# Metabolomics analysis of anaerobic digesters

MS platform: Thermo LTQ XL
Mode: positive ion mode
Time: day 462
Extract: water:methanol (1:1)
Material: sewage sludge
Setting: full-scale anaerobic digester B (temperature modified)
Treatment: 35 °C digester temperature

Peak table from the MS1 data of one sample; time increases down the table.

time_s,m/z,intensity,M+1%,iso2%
809,414.321,1.5e4,-,-
810,268.097,3.2e4,-,-
810,82.026,1.2e4,-,-
810,402.027,8.0e3,-,-
811,123.091,4.1e5,-,-
811,165.109,1.4e5,8,-
811,326.067,3.9e4,-,-
811,269.966,1.2e4,-,-
811,250.941,1.1e4,-,-
811,83.060,7.9e3,-,-
811,158.912,7.9e3,-,-
812,325.073,6.4e4,-,-
812,118.086,4.7e4,-,-
812,373.018,1.3e4,-,-
812,345.170,1.1e4,-,-
812,375.016,1.1e4,-,-
812,155.154,9.2e3,-,-
812,217.104,1.2e4,-,-
812,376.932,8.0e3,-,-
813,286.083,1.1e4,-,-
813,480.279,8.4e3,-,-
813,194.638,8.1e3,-,-
814,164.106,4.5e4,-,-
814,286.107,2.0e4,-,-
814,164.080,1.3e4,-,-
814,164.140,1.3e4,-,-
814,324.075,1.0e4,-,-
815,104.107,3.0e4,-,-
815,267.968,1.1e4,-,-
816,136.940,3.7e5,-,-
816,268.103,2.0e4,-,-
816,311.096,1.6e4,-,-
816,151.096,1.2e4,-,-
816,146.099,1.2e4,-,-
816,114.893,1.1e4,-,-
816,360.959,1.0e4,-,-
817,123.091,4.1e5,-,-
817,180.987,2.1e4,-,-
817,455.348,1.4e4,-,-
817,375.015,1.4e4,-,-
